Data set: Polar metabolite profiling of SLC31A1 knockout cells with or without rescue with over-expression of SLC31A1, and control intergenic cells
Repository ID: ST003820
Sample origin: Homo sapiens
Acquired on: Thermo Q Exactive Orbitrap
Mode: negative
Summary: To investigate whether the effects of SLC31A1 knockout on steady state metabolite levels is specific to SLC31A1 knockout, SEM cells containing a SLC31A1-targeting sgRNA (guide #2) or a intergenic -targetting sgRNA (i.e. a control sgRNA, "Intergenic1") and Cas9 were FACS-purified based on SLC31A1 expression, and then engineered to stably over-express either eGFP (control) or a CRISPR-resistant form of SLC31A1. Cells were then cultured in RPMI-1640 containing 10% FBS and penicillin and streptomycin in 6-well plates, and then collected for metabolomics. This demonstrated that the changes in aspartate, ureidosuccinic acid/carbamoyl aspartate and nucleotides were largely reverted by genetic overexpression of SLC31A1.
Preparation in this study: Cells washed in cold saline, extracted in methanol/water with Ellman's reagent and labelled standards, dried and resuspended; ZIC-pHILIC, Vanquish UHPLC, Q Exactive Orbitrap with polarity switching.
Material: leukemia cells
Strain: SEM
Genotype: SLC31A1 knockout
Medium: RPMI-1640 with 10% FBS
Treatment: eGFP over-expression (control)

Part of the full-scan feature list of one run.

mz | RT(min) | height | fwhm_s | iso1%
99.020 | 2.53 | 2.9e5 | 22 | -
195.012 | 2.53 | 2.9e5 | 26 | -
151.001 | 2.53 | 2.6e5 | 22 | -
120.901 | 2.56 | 1.2e6 | 11 | -
178.983 | 2.56 | 1.1e6 | 22 | -
224.986 | 2.56 | 6.5e5 | 64 | -
443.100 | 2.56 | 4.7e5 | 19 | 32
173.018 | 2.56 | 4.6e5 | 64 | -
227.202 | 2.58 | 2.7e5 | 13 | -
171.012 | 2.59 | 1.9e6 | 18 | -
172.958 | 2.59 | 1.5e6 | 11 | -
179.000 | 2.59 | 1.1e6 | 16 | -
232.924 | 2.59 | 5.6e5 | 6 | -
164.891 | 2.59 | 4.6e5 | 14 | -
386.883 | 2.59 | 4.3e5 | 11 | 18
222.967 | 2.59 | 2.9e5 | 6 | -
171.067 | 2.59 | 2.8e5 | 6 | -
93.001 | 2.59 | 2.6e5 | 13 | -
178.985 | 2.61 | 1.4e6 | 8 | -
171.998 | 2.61 | 5.6e5 | 6 | -
121.029 | 2.61 | 5.0e5 | 11 | -
271.116 | 2.61 | 3.2e5 | 24 | -
180.999 | 2.61 | 2.8e5 | 13 | -
80.965 | 2.64 | 1.7e6 | 90 | -
178.984 | 2.64 | 1.4e6 | 16 | -
74.991 | 2.64 | 7.0e5 | 10 | -
118.030 | 2.64 | 4.8e5 | 35 | -
92.022 | 2.64 | 3.8e5 | 10 | -
179.003 | 2.64 | 3.7e5 | 6 | -
303.142 | 2.64 | 3.3e5 | 27 | -
169.098 | 2.64 | 3.1e5 | 55 | -
121.998 | 2.64 | 2.9e5 | 13 | -
107.036 | 2.69 | 1.3e6 | 6 | -
132.057 | 2.69 | 1.2e6 | 6 | -
145.052 | 2.69 | 9.2e5 | 5 | -
123.010 | 2.69 | 9.0e5 | 10 | -
131.036 | 2.69 | 7.8e5 | 6 | -
171.067 | 2.69 | 6.2e5 | 6 | -
232.924 | 2.69 | 6.0e5 | 3 | -
399.053 | 2.69 | 4.3e5 | 5 | -
122.036 | 2.69 | 4.0e5 | 6 | -
136.052 | 2.69 | 3.8e5 | 6 | -
194.005 | 2.69 | 3.7e5 | 32 | -
154.947 | 2.69 | 3.6e5 | 11 | -
222.991 | 2.69 | 3.2e5 | 5 | -
118.041 | 2.69 | 2.9e5 | 10 | -
122.968 | 2.69 | 2.8e5 | 10 | -
125.036 | 2.69 | 2.7e5 | 18 | -
148.988 | 2.72 | 8.1e5 | 22 | -
322.907 | 2.72 | 5.8e5 | 24 | -
192.998 | 2.72 | 5.3e5 | 18 | -
151.001 | 2.72 | 3.7e5 | 16 | -
178.928 | 2.72 | 3.2e5 | 43 | -
83.014 | 2.75 | 6.2e5 | 11 | -
398.970 | 2.75 | 5.7e5 | 24 | 29
134.047 | 2.75 | 5.6e5 | 77 | -
210.023 | 2.75 | 4.3e5 | 14 | -
162.993 | 2.75 | 4.1e5 | 56 | -
383.057 | 2.75 | 3.9e5 | 7 | -
165.992 | 2.75 | 3.7e5 | 54 | -
422.068 | 2.75 | 2.8e5 | 5 | -
222.967 | 2.75 | 2.7e5 | 10 | -
124.994 | 2.75 | 2.6e5 | 10 | -
124.003 | 2.77 | 6.8e5 | 72 | -
549.970 | 2.77 | 4.3e5 | 23 | -
143.071 | 2.77 | 2.7e5 | 27 | -
95.980 | 2.80 | 1.1e6 | 58 | -
139.007 | 2.80 | 7.7e5 | 10 | -
96.977 | 2.80 | 6.4e5 | 14 | -
229.959 | 2.80 | 6.2e5 | 24 | -
343.149 | 2.80 | 4.6e5 | 40 | 24
121.004 | 2.80 | 2.9e5 | 14 | -
178.984 | 2.83 | 1.5e6 | 14 | -
179.992 | 2.83 | 1.3e6 | 72 | -
192.067 | 2.83 | 1.3e6 | 37 | -
109.041 | 2.83 | 1.3e6 | 37 | -
98.025 | 2.83 | 4.4e5 | 53 | -
194.046 | 2.83 | 4.2e5 | 27 | -
194.007 | 2.83 | 3.9e5 | 6 | -
389.987 | 2.83 | 3.3e5 | 13 | -
169.984 | 2.83 | 2.8e5 | 6 | -
383.057 | 2.85 | 4.2e5 | 6 | -
399.052 | 2.85 | 3.0e5 | 6 | -
306.967 | 2.85 | 3.0e5 | 24 | -
422.068 | 2.85 | 2.9e5 | 6 | -
105.019 | 2.85 | 5.3e5 | 16 | -
222.991 | 2.85 | 4.3e5 | 10 | -
221.946 | 2.85 | 3.4e5 | 7 | -
195.003 | 2.88 | 3.6e6 | 81 | -
151.998 | 2.88 | 1.1e6 | 70 | -
549.952 | 2.88 | 9.8e5 | 20 | 28
174.997 | 2.88 | 5.6e5 | 59 | -
818.555 | 2.88 | 2.9e5 | 19 | -
96.970 | 2.88 | 2.7e5 | 11 | -
139.007 | 2.91 | 1.4e6 | 6 | -
123.056 | 2.91 | 1.3e6 | 35 | -
166.015 | 2.91 | 8.1e5 | 74 | -
223.980 | 2.91 | 6.9e5 | 42 | -
166.985 | 2.91 | 3.3e5 | 45 | -
209.002 | 2.93 | 1.6e6 | 58 | -
179.000 | 2.93 | 1.3e6 | 16 | -
149.994 | 2.93 | 9.0e5 | 72 | -
139.023 | 2.93 | 6.7e5 | 72 | -
148.023 | 2.93 | 6.0e5 | 64 | -
115.040 | 2.93 | 5.5e5 | 16 | -
165.031 | 2.93 | 3.9e5 | 13 | -
447.004 | 2.93 | 3.7e5 | 43 | -
468.953 | 2.96 | 3.2e6 | 49 | 20
179.989 | 2.96 | 9.1e5 | 74 | -
96.977 | 2.96 | 7.2e5 | 10 | -
130.017 | 2.96 | 3.5e5 | 43 | -
714.925 | 2.96 | 3.0e5 | 10 | -
241.119 | 2.96 | 3.0e5 | 13 | -
522.854 | 2.96 | 2.8e5 | 21 | -
151.005 | 2.99 | 1.6e6 | 86 | -
101.061 | 2.99 | 1.5e6 | 29 | -
178.985 | 2.99 | 1.4e6 | 16 | -
449.970 | 2.99 | 1.0e6 | 52 | 17
222.973 | 2.99 | 6.8e5 | 46 | -
80.012 | 2.99 | 5.4e5 | 94 | -
96.999 | 2.99 | 4.4e5 | 34 | -
194.007 | 2.99 | 3.9e5 | 18 | -
196.007 | 2.99 | 3.9e5 | 59 | -
170.991 | 2.99 | 3.5e5 | 48 | -
100.040 | 2.99 | 2.9e5 | 14 | -
139.994 | 2.99 | 2.8e5 | 8 | -
105.046 | 2.99 | 2.7e5 | 19 | -
346.980 | 2.99 | 2.6e5 | 19 | -
122.003 | 3.01 | 2.4e6 | 83 | -
136.994 | 3.01 | 1.5e6 | 80 | -
179.001 | 3.01 | 1.2e6 | 6 | -
123.010 | 3.01 | 1.1e6 | 27 | -
148.988 | 3.01 | 7.7e5 | 29 | -
81.046 | 3.01 | 3.9e5 | 19 | -
99.009 | 3.01 | 3.2e5 | 13 | -
232.925 | 3.01 | 2.7e5 | 8 | -
78.011 | 3.01 | 2.6e5 | 27 | -
490.882 | 3.04 | 3.2e6 | 41 | 18
166.054 | 3.04 | 1.4e6 | 117 | -
178.051 | 3.04 | 9.8e5 | 26 | -
121.041 | 3.04 | 8.5e5 | 27 | -
397.947 | 3.04 | 7.6e5 | 20 | -
180.996 | 3.04 | 7.3e5 | 70 | -
192.998 | 3.04 | 6.1e5 | 26 | -
742.953 | 3.04 | 6.1e5 | 16 | -
135.002 | 3.04 | 4.6e5 | 62 | -
262.974 | 3.04 | 3.3e5 | 32 | -
157.052 | 3.04 | 3.2e5 | 6 | -
150.998 | 3.04 | 3.0e5 | 53 | -
121.998 | 3.04 | 3.0e5 | 6 | -
407.002 | 3.07 | 1.2e6 | 23 | 20
350.046 | 3.07 | 5.0e5 | 22 | -
190.054 | 3.09 | 1.9e6 | 37 | -
181.025 | 3.09 | 2.9e5 | 46 | -
354.053 | 3.12 | 5.2e5 | 16 | -
348.978 | 3.12 | 3.7e5 | 13 | -
106.041 | 3.15 | 2.4e6 | 13 | -
107.036 | 3.15 | 1.8e6 | 6 | -
311.169 | 3.15 | 1.4e6 | 3 | 12
132.057 | 3.15 | 1.2e6 | 6 | -
297.153 | 3.15 | 8.7e5 | 3 | -
171.067 | 3.15 | 8.2e5 | 5 | -
131.036 | 3.15 | 8.1e5 | 6 | -
325.184 | 3.15 | 7.7e5 | 3 | 17
366.970 | 3.15 | 7.6e5 | 21 | -
148.988 | 3.15 | 7.3e5 | 38 | -
383.057 | 3.15 | 7.0e5 | 4 | -
213.981 | 3.15 | 5.4e5 | 90 | -
95.025 | 3.15 | 5.1e5 | 18 | -
399.052 | 3.15 | 5.0e5 | 4 | -
422.068 | 3.15 | 4.8e5 | 5 | -
442.932 | 3.15 | 4.7e5 | 20 | -
130.041 | 3.15 | 4.5e5 | 13 | -
120.057 | 3.15 | 4.3e5 | 21 | -
232.924 | 3.15 | 4.3e5 | 4 | -
154.947 | 3.15 | 4.3e5 | 6 | -
426.063 | 3.15 | 4.1e5 | 5 | -
767.541 | 3.15 | 2.8e5 | 10 | -
169.098 | 3.15 | 2.8e5 | 13 | -
415.007 | 3.17 | 4.8e5 | 16 | 33
139.976 | 3.17 | 3.3e5 | 11 | -
149.002 | 3.17 | 3.0e5 | 13 | -
353.049 | 3.20 | 2.9e6 | 15 | -
195.041 | 3.20 | 1.6e6 | 29 | -
122.025 | 3.20 | 7.8e5 | 99 | -
100.986 | 3.20 | 7.8e5 | 112 | -
96.977 | 3.20 | 7.2e5 | 16 | -
139.051 | 3.20 | 6.0e5 | 18 | -
371.017 | 3.20 | 3.4e5 | 10 | -
222.991 | 3.20 | 2.7e5 | 6 | -
194.006 | 3.23 | 3.8e5 | 6 | -
228.013 | 3.23 | 3.6e5 | 3 | -
199.982 | 3.23 | 3.5e5 | 26 | -
97.983 | 3.23 | 3.0e5 | 30 | -
149.000 | 3.28 | 7.5e5 | 19 | -
111.056 | 3.28 | 4.1e5 | 19 | -
91.030 | 3.28 | 4.1e5 | 53 | -
269.039 | 3.28 | 2.9e5 | 8 | -
124.994 | 3.31 | 2.5e6 | 8 | -
179.000 | 3.31 | 1.3e6 | 13 | -
